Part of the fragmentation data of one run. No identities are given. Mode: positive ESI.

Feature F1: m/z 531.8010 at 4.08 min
m/z	98.0615	116.0728	183.1166	183.1531	195.1152	211.1453	213.1251	215.1421	229.1593	230.1162	308.2026	326.2115	391.2386	440.2495
RA	10.44	12.06	24.68	13.84	11.67	11.39	11.39	100.00	75.34	12.73	20.43	17.76	17.92	11.28

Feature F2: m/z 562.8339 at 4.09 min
m/z	120.0836	171.1530	195.1172	199.1124	199.1479	217.1387	227.1074	229.1231	245.1324	342.1884	344.1897	427.2789	455.2747	472.3012
RA	62.50	100.00	32.67	85.69	32.40	63.04	89.99	46.41	82.76	93.46	78.42	40.06	80.13	55.96

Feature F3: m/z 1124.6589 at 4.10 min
m/z	342.1884	344.1886	454.2377	455.2748	472.2504	583.3368	584.3400	653.4145	781.4766	782.4812	926.5183	927.5211	928.5251	1124.6597
RA	11.02	11.96	7.21	10.37	10.02	38.45	14.78	7.97	46.31	21.37	93.07	50.39	13.06	100.00

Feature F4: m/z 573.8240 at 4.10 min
m/z	110.0742	116.0728	120.0831	171.1533	187.1120	199.1479	217.1378	229.1602	245.1337	426.2256	426.7285	474.7539	475.2549	475.7579
RA	31.84	17.46	16.27	86.38	41.87	29.08	26.56	14.73	23.27	48.56	36.47	100.00	60.50	19.90

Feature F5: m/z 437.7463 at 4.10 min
m/z	116.0746	120.0858	134.0742	135.0770	172.1039	183.1525	206.1327	233.1456	247.1608	248.1628	275.1558	346.2260	408.1934	436.2015
RA	67.04	16.05	100.00	16.15	15.28	21.67	18.47	47.19	87.16	21.47	50.20	15.76	32.50	17.99

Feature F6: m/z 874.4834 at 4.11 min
m/z	134.0757	211.1489	229.1591	247.1601	275.1571	326.2143	408.1967	521.2845	549.2791	550.2830	600.3652	624.2579	625.2607	874.4824
RA	19.60	35.08	21.98	18.95	24.10	32.91	30.91	21.12	56.79	20.57	27.83	100.00	39.26	53.12

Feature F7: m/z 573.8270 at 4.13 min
m/z	110.0740	116.0734	171.1538	183.1552	187.1125	195.1175	199.1490	217.1394	426.2278	426.7258	474.7546	475.2570	475.7539	572.3142
RA	57.42	60.94	100.00	50.78	73.68	42.09	54.59	46.73	79.20	31.03	95.95	76.17	30.27	28.10

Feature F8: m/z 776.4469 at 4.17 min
m/z	169.1395	197.1357	230.1208	245.1213	246.1234	296.2061	331.1726	342.1924	395.2755	455.2787	583.3432	707.4324	725.4429	774.4055
RA	11.63	11.69	21.95	100.00	18.93	13.54	12.31	8.71	11.33	16.28	25.22	10.06	15.48	21.14

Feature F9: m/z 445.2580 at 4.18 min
m/z	110.0755	116.0742	120.0844	127.0912	136.0796	137.0840	155.0870	183.1570	217.1404	229.1616	235.1505	255.1517	263.1476	286.1857
RA	26.68	58.89	22.60	30.64	100.00	33.89	59.03	29.52	66.11	71.63	32.62	23.58	23.17	24.85

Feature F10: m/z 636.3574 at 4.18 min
m/z	102.0585	120.0858	169.1377	183.1550	197.1315	213.1325	215.1459	227.1102	229.1607	233.1359	233.1706	245.1342	261.1312	279.1427
RA	13.75	19.57	14.75	17.48	26.46	17.41	16.61	25.83	23.45	100.00	20.43	16.26	83.74	15.61

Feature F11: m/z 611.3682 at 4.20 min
m/z	120.0851	126.0588	169.1393	195.1198	197.1351	245.1218	246.1246	296.2059	342.1906	395.2764	427.2842	455.2796	492.3328	583.3403
RA	8.03	8.47	23.68	8.23	35.64	100.00	14.98	24.58	16.56	10.47	7.72	14.58	7.65	14.77

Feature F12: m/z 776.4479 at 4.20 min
m/z	195.0852	197.1337	215.1470	229.1642	230.1192	244.1372	245.1213	246.1287	331.1725	395.2764	455.2814	583.3433	725.4407	774.4092
RA	15.42	21.73	16.37	18.58	31.27	28.93	100.00	16.30	26.88	17.70	21.95	25.85	22.62	47.29

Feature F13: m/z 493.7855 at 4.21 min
m/z	110.0749	116.0747	136.0803	137.0840	155.0874	169.1367	183.1548	217.1423	235.1508	245.1341	252.1417	254.1557	337.2335	365.2272
RA	36.72	80.37	79.98	37.84	100.00	26.20	62.01	58.11	49.88	81.15	34.18	30.13	58.59	42.53

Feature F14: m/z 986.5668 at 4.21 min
m/z	155.0843	211.1513	230.1207	245.1333	263.1462	326.2145	337.2330	365.2286	366.2333	480.2969	481.3004	609.3583	724.4259	986.5656
RA	10.72	10.76	11.38	13.43	15.32	18.12	21.24	55.52	12.12	100.00	23.65	10.99	22.18	73.49

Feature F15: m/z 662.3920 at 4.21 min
m/z	86.0996	116.0749	183.1580	213.1290	217.1391	227.1120	229.1624	230.1208	244.1333	245.1221	298.1843	326.2204	496.3324	583.3366
RA	13.94	24.37	16.05	13.70	14.43	16.30	35.03	16.14	33.67	100.00	29.66	22.66	16.30	17.44

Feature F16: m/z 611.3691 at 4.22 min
m/z	86.0993	120.0854	169.1397	195.1191	197.1363	198.1369	217.1407	245.1218	246.1281	296.2065	342.1933	395.2777	455.2812	583.3433
RA	8.92	11.04	28.86	8.55	38.67	10.24	13.38	100.00	13.96	27.12	18.62	10.66	10.76	16.08

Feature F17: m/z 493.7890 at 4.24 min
m/z	116.0748	120.0830	127.0912	136.0797	155.0883	183.1573	217.1399	229.1658	235.1517	245.1361	252.1403	276.1812	280.1718	337.2336
RA	81.15	36.77	31.84	100.00	46.41	34.52	71.53	30.05	37.23	42.60	32.96	32.28	29.59	65.92

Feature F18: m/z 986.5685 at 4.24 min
m/z	155.0869	211.1506	217.1402	230.1232	337.2333	344.1954	365.2319	480.2990	481.3025	482.3054	661.3442	724.4308	725.4304	986.5673
RA	15.66	15.58	16.15	23.28	32.37	15.49	63.28	98.93	28.93	16.72	17.87	43.29	19.68	100.00

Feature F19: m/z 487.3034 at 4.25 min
m/z	105.0724	132.0844	188.1486	189.1083	189.1525	215.1444	217.1775	229.1392	245.1719	246.1744	257.1359	273.1660	374.2171	375.2174
RA	11.16	54.10	100.00	9.31	13.73	95.80	9.87	50.39	68.26	11.16	11.53	32.08	42.46	10.73

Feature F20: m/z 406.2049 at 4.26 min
m/z	110.0755	116.0728	130.0882	146.0650	182.0632	183.1565	197.1335	232.0781	233.1452	248.0733	250.1397	295.1433	307.1319	406.2026
RA	33.33	33.86	25.51	25.27	23.96	24.74	47.92	26.05	26.29	29.96	30.74	24.74	100.00	48.71

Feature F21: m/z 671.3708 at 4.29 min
m/z	147.0788	155.0857	169.1346	197.1305	198.1279	201.1254	229.0853	229.1597	244.1324	300.1634	312.1980	328.1510	457.2810	671.3674
RA	59.57	58.20	56.35	98.63	47.97	65.23	56.88	87.60	60.94	56.59	56.05	69.82	41.24	100.00

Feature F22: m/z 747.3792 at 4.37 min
m/z	136.0777	169.1358	183.1523	211.1486	229.1579	233.1313	234.1342	261.1269	279.1409	307.1456	376.1905	377.1957	420.2328	469.2478
RA	14.21	13.55	18.69	14.70	19.92	100.00	22.61	33.47	13.88	16.32	28.49	13.15	13.96	17.71

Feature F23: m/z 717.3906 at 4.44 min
m/z	120.0810	169.1346	245.1147	246.1188	310.1397	342.1834	381.2136	409.2091	410.2124	455.2655	480.2854	508.2768	583.3242	584.3248
RA	15.32	40.84	100.00	17.57	35.38	23.79	42.68	55.13	15.84	17.32	15.30	26.66	44.60	18.24

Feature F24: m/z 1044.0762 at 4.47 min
m/z	245.1118	246.1127	342.1781	355.1584	373.1677	455.2606	472.2911	583.3204	584.3194	638.3509	639.3455	827.4244	828.4236	1032.5920
RA	100.00	11.58	7.50	7.38	9.08	9.06	6.52	24.88	10.26	6.32	5.93	28.96	15.71	10.11

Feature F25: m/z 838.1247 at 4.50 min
m/z	226.1154	245.1108	246.1134	296.1922	340.1576	342.1775	453.2393	455.2573	583.3157	584.3194	638.3436	653.3531	654.3564	827.4155
RA	10.38	100.00	12.56	8.96	20.95	17.40	13.54	13.05	25.32	9.43	12.96	13.75	10.10	15.48

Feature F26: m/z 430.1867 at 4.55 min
m/z	84.0819	110.0700	262.1210	272.1367	273.1381	276.1169	310.1445	345.6665	346.1626	385.1800	394.1914	394.6978	395.1995	430.1845
RA	16.46	15.31	16.04	26.15	13.44	12.61	16.98	14.27	22.50	18.33	100.00	31.03	23.23	55.22

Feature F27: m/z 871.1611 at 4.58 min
m/z	199.1083	226.1216	227.1038	229.1181	230.1149	340.1607	342.1797	344.1818	345.1866	453.2473	455.2650	583.3237	638.3487	653.3629
RA	21.68	26.61	46.26	16.80	24.67	34.96	23.29	100.00	19.08	31.45	20.02	59.81	19.15	28.37

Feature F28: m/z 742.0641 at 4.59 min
m/z	116.0761	120.0813	141.1028	155.1158	183.1106	183.1516	200.1398	211.1417	226.1237	229.1529	230.1124	326.2083	390.1749	666.0225
RA	28.81	23.16	33.96	61.57	25.05	35.67	100.00	29.49	22.99	49.22	23.33	31.40	29.83	30.20

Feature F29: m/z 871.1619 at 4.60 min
m/z	199.1097	226.1200	227.1036	229.1202	340.1647	342.1810	344.1826	345.1856	453.2472	455.2643	583.3263	584.3295	638.3491	653.3663
RA	23.18	19.34	34.94	14.83	22.94	23.27	100.00	22.17	19.34	18.64	45.00	23.60	16.28	21.55

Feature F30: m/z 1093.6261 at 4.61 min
m/z	199.1096	227.1041	326.2105	344.1836	345.1858	455.2672	472.2454	583.3252	584.3257	638.3505	926.5040	927.5038	928.4967	1032.6166
RA	8.92	34.64	6.79	100.00	28.81	11.16	12.55	20.43	12.77	6.71	47.75	21.03	6.38	9.65

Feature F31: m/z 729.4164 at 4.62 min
m/z	183.1119	199.1097	200.1411	227.1034	228.1352	229.1206	245.1302	342.1787	344.1837	409.2441	427.2728	455.2693	583.3274	584.3303
RA	49.29	74.22	86.67	64.55	35.96	47.36	56.49	72.27	100.00	36.50	31.76	42.11	93.51	37.18

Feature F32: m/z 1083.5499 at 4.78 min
m/z	120.0815	213.0847	245.1170	337.1629	337.2226	365.2200	578.3172	609.3416	720.3397	761.3878	821.4281	839.4299	1056.5594	1083.5455
RA	19.78	20.34	23.95	18.82	36.89	52.69	19.58	26.42	22.06	26.05	19.58	24.90	20.15	100.00

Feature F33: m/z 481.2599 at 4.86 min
m/z	110.0700	129.1027	172.0737	183.1511	185.0120	188.0670	189.0667	213.1031	239.0757	240.1283	271.0969	324.1318	338.2268	481.2588
RA	13.16	15.89	10.96	9.54	9.21	10.86	11.18	9.65	9.43	13.93	8.99	27.95	10.53	100.00

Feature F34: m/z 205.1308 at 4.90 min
m/z	77.0398	91.0527	92.8846	101.0564	103.0527	105.0705	106.0743	116.0531	130.0666	143.0779	149.9778	172.1234	181.0349	186.0871
RA	8.36	8.72	7.07	9.42	28.27	100.00	13.78	9.66	10.36	7.78	7.89	8.25	8.01	7.30

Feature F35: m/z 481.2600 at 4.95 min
m/z	102.0569	120.0803	129.0992	140.0691	145.0291	188.0720	214.1623	254.0982	264.8661	289.1038	352.6553	408.1800	447.6612	481.2600
RA	7.78	8.64	15.17	10.09	10.18	8.94	7.68	11.05	9.99	12.01	7.88	8.84	7.78	100.00

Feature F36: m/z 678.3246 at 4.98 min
m/z	110.0709	169.1313	183.1494	211.1438	229.1529	258.0543	325.1305	326.1306	326.2049	342.2005	353.1229	354.1245	450.1852	563.2687
RA	14.58	11.41	28.93	53.66	17.32	19.53	100.00	16.69	18.37	11.19	49.95	12.35	11.83	11.93

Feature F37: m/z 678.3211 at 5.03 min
m/z	183.1497	211.1436	217.1166	245.1275	325.1280	326.1327	326.2089	353.1242	406.2354	435.5358	450.1869	469.1702	628.2846	675.1725
RA	93.31	55.32	20.59	39.45	100.00	33.25	36.47	61.04	23.82	20.59	25.56	21.34	30.76	21.84

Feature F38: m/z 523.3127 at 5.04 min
m/z	100.0786	116.0681	136.0835	156.0762	172.1369	184.1309	298.7854	309.1789	310.1822	314.1668	323.0878	332.1484	349.8246	392.1857
RA	31.25	43.75	29.42	29.42	30.88	35.30	29.42	100.00	51.12	38.96	37.50	35.67	30.88	29.42

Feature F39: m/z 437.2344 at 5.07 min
m/z	110.0722	116.0685	151.0636	161.1482	172.0945	213.0630	220.0674	230.0538	253.0727	260.1228	348.2094	372.2422	375.2320	437.2361
RA	11.49	8.51	8.09	7.87	10.00	10.21	10.32	8.09	7.98	8.09	8.09	8.09	7.87	100.00

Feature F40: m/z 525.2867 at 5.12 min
m/z	105.0405	107.0527	110.0709	135.0500	148.0600	163.0909	166.0652	172.0952	218.1547	390.7133	393.1965	400.9003	428.3680	525.2867
RA	7.23	6.87	7.32	7.23	9.47	7.06	6.61	10.18	6.79	9.01	6.96	6.96	6.61	100.00

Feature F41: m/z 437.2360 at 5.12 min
m/z	143.0040	167.0599	185.0704	195.0559	213.0687	247.9010	277.1059	280.1438	286.1772	308.1353	319.6858	335.9267	399.6833	437.2361
RA	8.67	22.20	9.97	8.67	15.17	8.34	8.56	57.86	10.62	10.08	10.08	8.89	8.45	100.00

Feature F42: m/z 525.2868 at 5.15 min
m/z	96.0456	111.0758	116.0698	171.1137	172.0972	178.0658	229.1503	233.1001	247.0945	331.2096	351.0828	410.4414	464.2349	525.2888
RA	7.50	7.50	8.36	7.50	8.36	6.84	7.31	7.88	6.84	7.12	7.12	7.12	7.88	100.00

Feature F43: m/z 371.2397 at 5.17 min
m/z	106.0530	167.0585	206.0543	210.9752	211.0502	220.0866	230.0723	231.1106	254.0897	266.1345	273.1371	326.8235	329.1917	371.2378
RA	9.47	13.92	9.94	8.54	9.83	8.65	8.65	8.65	8.89	10.76	18.95	10.06	15.78	100.00

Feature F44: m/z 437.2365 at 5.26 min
m/z	86.0978	101.9488	121.8571	130.1044	131.9954	183.1522	240.0798	265.1241	267.0227	278.0502	341.1994	345.2303	366.1508	437.2350
RA	12.70	11.74	12.85	11.43	11.58	11.43	13.33	14.28	11.58	12.38	15.55	11.58	13.17	100.00

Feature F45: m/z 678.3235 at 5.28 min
m/z	116.0703	183.1491	184.1544	211.1443	229.1555	240.0408	258.0525	325.1283	326.1308	326.2081	353.1266	354.1273	450.1747	564.2571
RA	22.33	86.72	20.18	60.74	17.37	20.31	28.56	100.00	15.43	26.56	61.43	19.46	20.39	12.71

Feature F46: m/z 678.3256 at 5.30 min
m/z	116.0704	183.1496	184.1534	211.1445	212.1474	229.1571	240.0406	258.0520	325.1300	326.1328	326.2103	353.1257	354.1257	450.1789
RA	18.91	61.96	12.72	72.31	12.05	14.66	27.25	42.29	100.00	18.37	24.33	85.40	15.21	16.25

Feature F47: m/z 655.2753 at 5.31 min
m/z	129.1046	155.0844	224.2484	244.1230	353.0005	386.1192	387.1119	392.8234	416.1928	459.6873	484.9006	503.2941	568.2786	655.2759
RA	8.09	15.61	8.33	12.02	8.33	7.86	8.33	8.09	9.25	9.25	7.86	8.90	8.90	100.00

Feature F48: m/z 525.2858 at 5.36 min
m/z	96.0497	109.0676	129.1032	130.0478	172.0954	183.1566	194.0765	212.1404	218.1406	238.0367	283.9428	314.6985	341.2054	525.2859
RA	9.94	8.40	11.16	8.18	12.71	8.84	10.28	8.29	8.51	8.73	8.73	10.05	8.84	100.00

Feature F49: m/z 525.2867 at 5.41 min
m/z	129.1020	133.0367	138.0538	144.0547	171.0854	172.0980	186.1112	248.8886	266.2310	278.0385	367.3693	403.2572	403.4129	525.2891
RA	11.24	9.82	16.66	9.56	9.56	13.56	11.50	10.98	9.43	10.85	11.11	10.33	9.43	100.00

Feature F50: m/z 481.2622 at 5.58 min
m/z	92.8699	106.0825	129.1056	140.0662	183.1470	240.0784	241.0303	251.1612	265.8680	310.9334	321.0531	349.1718	465.7165	481.2618
RA	8.34	8.15	11.79	7.09	12.18	10.83	7.86	7.00	6.90	7.00	8.53	6.90	8.06	100.00

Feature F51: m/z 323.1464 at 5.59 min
m/z	110.0739	112.0985	130.0682	151.1152	158.0871	167.0584	183.0607	183.1118	203.1155	210.0234	251.1241	271.0559	281.0836	323.1468
RA	14.42	14.60	12.77	12.04	12.95	14.78	14.60	12.41	15.52	12.23	19.53	15.15	15.33	100.00

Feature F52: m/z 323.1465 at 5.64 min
m/z	89.8828	107.0838	140.9296	151.0101	189.1374	195.0690	205.0941	211.0655	224.2750	251.1223	257.9540	271.0984	290.0208	323.1462
RA	11.11	9.88	9.33	10.57	11.11	9.33	9.88	9.60	10.57	25.93	9.88	10.42	10.57	100.00

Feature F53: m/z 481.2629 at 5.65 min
m/z	101.0736	135.0572	147.1183	155.1021	167.1252	215.1401	251.1136	273.0952	297.0979	309.1653	342.9773	364.6992	380.0688	481.2626
RA	7.22	8.31	8.70	7.71	9.10	6.82	8.21	7.03	7.03	7.62	7.91	7.81	7.81	100.00

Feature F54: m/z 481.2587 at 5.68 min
m/z	87.0447	121.1012	129.1104	172.0944	178.1510	212.1228	241.1719	263.1261	275.0961	299.1778	335.1699	342.7711	351.1612	481.2605
RA	8.61	9.57	8.85	10.41	8.97	8.14	8.37	8.37	9.81	8.37	8.85	9.93	8.73	100.00

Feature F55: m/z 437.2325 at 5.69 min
m/z	99.0909	160.9919	162.1314	168.1443	172.9545	181.0223	223.1867	235.1288	249.0797	313.0360	313.2013	341.2859	374.2550	437.2357
RA	10.46	8.36	8.36	9.59	8.98	8.73	9.96	9.84	12.30	8.98	10.33	8.86	9.96	100.00

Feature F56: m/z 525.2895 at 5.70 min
m/z	106.0392	160.1128	172.0990	195.0744	211.0991	217.1198	224.9957	234.0266	255.1393	331.2162	338.2153	355.7164	384.9865	525.2886
RA	8.73	8.73	10.58	9.77	10.11	16.55	9.31	8.39	8.73	11.61	11.72	8.39	8.39	100.00

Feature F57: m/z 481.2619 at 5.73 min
m/z	111.0548	172.0953	174.8969	195.0243	215.0014	272.9307	280.1466	291.1149	323.2250	347.1590	356.6588	389.1122	419.2673	481.2612
RA	8.28	17.83	7.22	7.64	7.96	7.86	21.55	7.32	7.11	7.54	7.75	7.54	7.22	100.00

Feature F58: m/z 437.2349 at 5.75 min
m/z	111.0758	115.0898	129.1044	133.0984	152.0621	172.1032	195.0661	211.1443	244.1599	251.1592	256.0259	261.1338	358.1031	437.2342
RA	9.87	9.05	8.46	8.81	8.58	8.70	10.11	9.05	11.16	9.52	8.58	9.87	8.46	100.00

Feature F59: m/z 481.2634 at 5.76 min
m/z	110.1059	127.0076	143.0042	158.0844	161.0927	172.0975	218.0512	239.0188	267.1037	300.0446	307.1539	337.1086	386.4622	481.2619
RA	8.17	8.07	6.62	10.02	7.78	12.16	7.01	7.01	6.71	8.17	7.78	7.29	7.59	100.00

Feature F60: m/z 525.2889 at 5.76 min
m/z	110.0712	136.0732	138.0548	144.0631	172.1006	186.0790	281.1224	317.9648	337.1305	361.2413	368.0090	472.6518	523.2322	525.2856
RA	9.64	14.53	23.65	13.62	14.14	14.27	9.51	9.77	9.51	10.03	9.38	9.77	10.93	100.00

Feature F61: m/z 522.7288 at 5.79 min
m/z	130.9995	138.0552	144.0648	158.9956	168.0663	170.9961	186.0746	203.0235	204.0859	219.0131	245.0375	281.1784	317.1948	517.2654
RA	28.05	100.00	28.34	35.55	71.24	25.42	33.47	31.86	36.87	24.82	26.29	24.82	30.10	48.02

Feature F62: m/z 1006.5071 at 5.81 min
m/z	84.0448	126.0548	127.0564	138.0551	139.0591	144.0657	168.0658	186.0765	187.0798	204.0873	205.0905	366.1401	367.1421	368.1464
RA	4.35	17.43	3.27	23.44	4.06	4.85	16.70	30.47	5.12	100.00	13.68	70.07	18.32	3.88

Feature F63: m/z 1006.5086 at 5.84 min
m/z	126.0562	138.0546	144.0661	155.1194	168.0652	186.0758	187.0807	204.0872	205.0882	249.1142	366.1380	367.1430	368.1559	388.2778
RA	24.71	38.45	10.94	9.75	22.86	41.72	10.72	100.00	15.93	9.64	66.41	25.15	11.27	8.23

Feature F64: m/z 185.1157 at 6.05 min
m/z	77.0443	95.0625	97.0634	97.9674	101.0617	101.9519	105.0330	106.0332	118.9237	122.0898	126.9680	141.0571	148.9968	165.0730
RA	11.53	13.26	13.94	13.26	11.53	15.83	100.00	12.39	11.71	11.02	12.39	13.60	12.22	16.87

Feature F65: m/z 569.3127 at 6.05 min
m/z	141.1162	151.0883	172.0952	186.1173	227.0971	231.1138	247.1324	261.9829	346.0313	437.1982	451.0424	465.6646	525.1501	569.3112
RA	13.53	10.73	19.13	12.76	15.55	11.82	10.89	10.73	11.82	13.22	12.44	10.89	12.44	100.00

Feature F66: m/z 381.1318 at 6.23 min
m/z	85.0831	93.0711	115.9575	121.9626	123.0120	233.0703	239.1361	255.0193	276.0503	277.0783	297.1738	298.9171	299.1783	381.1313
RA	7.90	7.55	9.29	7.78	7.78	8.83	10.92	8.01	7.90	8.48	12.43	8.25	9.41	100.00

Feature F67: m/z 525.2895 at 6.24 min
m/z	76.0163	158.0823	172.0972	183.1514	206.9269	212.0885	244.1636	275.9314	299.0752	337.1054	354.4325	361.6882	395.0527	525.2891
RA	7.75	12.10	11.02	8.07	7.64	12.32	8.40	8.29	7.64	10.25	7.64	8.51	7.75	100.00

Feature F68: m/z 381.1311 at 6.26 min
m/z	61.9453	112.9695	118.9779	137.0979	186.0258	219.0104	219.1719	226.0380	253.1307	274.1477	317.1606	319.0497	379.2366	381.1308
RA	11.08	11.24	11.08	12.52	11.40	12.20	25.05	11.08	13.16	11.24	14.61	19.26	12.84	100.00

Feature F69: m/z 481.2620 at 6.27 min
m/z	88.0492	143.1186	145.0585	150.1102	159.0860	172.0986	199.0679	229.1146	254.1005	274.0556	280.0475	295.1347	319.7045	481.2634
RA	6.80	6.99	6.52	6.70	6.33	15.01	6.61	7.27	18.98	6.42	6.61	6.70	6.52	100.00

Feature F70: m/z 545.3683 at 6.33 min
m/z	156.0841	186.1158	301.1754	317.1442	335.1535	336.0733	336.1534	340.1451	353.1595	376.7628	489.7667	509.2782	543.2506	545.3683
RA	7.62	7.13	7.43	13.96	13.37	7.43	11.09	7.72	8.61	6.73	6.93	7.32	7.23	100.00

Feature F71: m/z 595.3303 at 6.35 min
m/z	172.0996	223.2493	317.1432	318.1483	320.0992	335.1523	336.1594	353.1631	354.1646	365.2121	421.9589	513.2382	539.2644	595.3293
RA	10.77	9.72	62.70	20.37	11.17	69.38	26.81	100.00	24.71	9.59	10.12	11.96	14.45	15.11

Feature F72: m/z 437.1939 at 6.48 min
m/z	90.0601	97.0615	110.9315	114.0559	125.0686	179.1100	197.1290	198.9669	209.0452	221.1337	236.0688	259.0889	435.2342	437.1922
RA	22.22	21.17	20.63	18.78	17.99	18.25	18.51	18.78	17.46	22.75	20.37	18.25	19.84	100.00

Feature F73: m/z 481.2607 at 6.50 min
m/z	102.0593	149.0332	158.0921	169.0116	172.0959	235.0498	254.0993	279.0735	329.2032	333.1680	343.1616	344.2377	445.8018	481.2620
RA	7.07	6.57	5.71	5.97	17.22	6.73	6.73	5.63	5.88	5.63	5.97	6.22	8.01	100.00

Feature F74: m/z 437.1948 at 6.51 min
m/z	84.0809	112.9906	125.0596	133.0917	169.0943	179.0355	180.0210	185.0699	245.1022	255.1555	257.0961	265.1325	284.0902	437.1950
RA	29.86	32.13	33.49	29.40	32.13	29.86	33.04	28.52	31.67	30.77	33.95	32.13	31.67	100.00

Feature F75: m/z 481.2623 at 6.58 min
m/z	134.1096	144.0905	186.1165	189.1404	208.9505	216.9094	254.0995	255.0986	276.0204	297.0263	428.7562	456.7812	479.2006	481.2610
RA	8.15	9.92	8.03	8.15	7.91	8.86	15.23	7.79	9.21	8.26	7.91	8.50	7.91	100.00

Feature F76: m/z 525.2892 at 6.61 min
m/z	110.0706	139.0811	146.0610	158.0972	185.9229	300.1279	334.9739	385.1239	387.1902	401.0529	445.0428	477.6530	498.0079	525.2890
RA	7.20	6.57	5.95	5.86	6.22	6.84	7.46	6.13	6.30	5.86	5.95	6.13	6.04	100.00

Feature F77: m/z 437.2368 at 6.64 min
m/z	103.0538	173.1012	234.1884	242.0591	265.1004	276.9063	277.9824	282.0370	291.1971	355.1589	356.9555	361.1968	377.1917	437.2348
RA	14.31	13.59	13.59	11.96	12.87	11.77	11.96	12.14	11.96	12.32	12.50	11.96	11.77	100.00

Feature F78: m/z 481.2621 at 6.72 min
m/z	99.0652	107.0857	172.1021	182.1258	211.0356	213.1198	254.1013	263.1582	282.1166	314.3279	335.1625	449.2452	479.2086	481.2618
RA	10.93	8.19	8.71	9.49	8.58	8.33	15.99	8.84	11.18	8.06	9.10	10.93	8.19	100.00

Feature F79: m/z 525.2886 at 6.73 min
m/z	87.0428	123.0911	126.0596	133.0640	136.0639	140.0719	159.1234	222.1040	237.9536	326.2054	343.1486	410.0308	410.2240	525.2878
RA	8.47	9.75	10.39	11.90	11.04	9.00	9.86	8.04	7.40	7.40	9.11	7.50	7.40	100.00

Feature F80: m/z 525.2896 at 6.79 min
m/z	87.0508	137.0678	173.1013	247.1078	254.0979	279.1039	289.2061	312.2032	315.1928	332.2186	353.1384	431.1638	473.1417	525.2913
RA	5.62	9.26	9.83	5.54	7.60	5.70	7.52	5.79	7.10	5.87	5.62	5.54	5.62	100.00

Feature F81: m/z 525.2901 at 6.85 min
m/z	130.0637	144.0618	172.0988	176.1217	231.0443	248.9074	305.0829	330.8464	395.2144	421.8894	426.2366	455.7576	521.5758	525.2897
RA	7.25	7.25	10.00	8.02	7.36	6.92	6.81	7.14	7.36	7.69	8.13	6.92	7.36	100.00

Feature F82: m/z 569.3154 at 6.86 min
m/z	116.0709	173.9905	234.1152	237.0318	245.0867	250.1445	261.1407	283.2767	295.8864	366.2614	433.9206	483.2035	484.2003	569.3168
RA	10.30	10.77	9.83	10.46	10.46	11.70	10.14	11.08	13.73	10.30	10.30	13.11	10.30	100.00

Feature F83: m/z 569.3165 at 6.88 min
m/z	194.9804	213.9161	226.9524	252.7546	289.0808	291.2343	325.2087	332.1784	358.0190	374.1517	379.2443	394.2115	411.0183	569.3160
RA	8.68	10.33	9.23	9.09	9.37	10.88	8.95	11.02	8.68	9.09	9.09	8.81	9.78	100.00

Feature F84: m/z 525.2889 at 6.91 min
m/z	154.0124	181.0814	201.0866	204.9925	267.0684	300.9893	306.1984	321.1669	341.2104	347.2352	348.0210	473.2058	479.1571	525.2889
RA	10.35	8.36	9.77	7.76	8.70	9.41	8.47	11.06	9.06	8.59	7.88	8.59	8.23	100.00

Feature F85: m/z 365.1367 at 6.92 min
m/z	105.0354	157.0294	171.0413	180.1412	199.0988	206.1241	206.8639	217.0998	233.0642	257.1473	261.1986	277.1643	363.2480	365.1375
RA	16.37	15.06	15.50	21.62	15.28	14.62	14.62	15.06	14.84	15.06	14.42	17.03	42.58	100.00

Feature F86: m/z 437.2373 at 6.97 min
m/z	132.1007	158.0801	172.0969	175.0841	176.0718	179.0357	205.0326	266.1073	267.1694	282.0739	299.0581	394.1565	395.0884	437.2365
RA	9.94	9.28	10.85	9.94	9.67	10.59	9.02	8.50	9.28	8.50	8.76	8.89	8.50	100.00

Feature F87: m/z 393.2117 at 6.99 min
m/z	97.0321	110.9754	125.0952	151.0443	152.0354	153.0788	160.9946	204.0260	216.9825	246.0211	281.2328	314.1846	347.1982	393.2112
RA	12.41	12.04	12.96	12.96	11.66	12.96	11.66	12.60	12.60	11.66	13.15	11.48	16.48	100.00

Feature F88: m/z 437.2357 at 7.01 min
m/z	93.0691	130.0894	139.0740	158.0845	164.9354	172.1009	247.1028	249.1803	293.1301	330.1814	335.2394	369.1353	372.2123	437.2361
RA	9.55	11.11	16.24	10.54	8.97	13.24	9.40	9.83	9.26	9.40	9.26	9.83	10.25	100.00

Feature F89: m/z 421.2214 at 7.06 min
m/z	108.0778	119.0886	131.0906	175.0368	268.1190	295.2000	300.9138	313.2056	331.2121	359.2089	371.2126	405.2880	419.3135	421.2213
RA	6.37	8.46	6.57	7.66	12.84	8.36	7.06	8.95	6.67	6.87	7.06	6.37	6.96	100.00

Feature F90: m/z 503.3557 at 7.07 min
m/z	97.0244	157.1391	158.9677	163.0265	167.0767	203.0750	229.0968	239.0932	277.2108	309.0612	321.2314	344.2493	437.2373	503.3560
RA	9.75	10.31	9.32	9.61	9.32	9.46	8.76	9.61	16.81	9.46	10.17	8.76	11.87	100.00

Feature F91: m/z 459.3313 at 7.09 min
m/z	109.0285	142.0029	186.1139	240.0873	249.1558	269.1260	281.1235	319.2201	366.0797	389.3256	421.2537	431.4283	457.3044	459.3303
RA	8.98	8.84	9.12	11.57	9.12	9.25	11.16	9.12	9.80	9.80	8.98	8.84	11.29	100.00

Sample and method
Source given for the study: environmental samples
MS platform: maXis
Preparation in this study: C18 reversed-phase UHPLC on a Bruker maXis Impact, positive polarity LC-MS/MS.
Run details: material: bacterial isolate; setting: cave
Study: Cave Bacteria Metabolic Profiling
Repository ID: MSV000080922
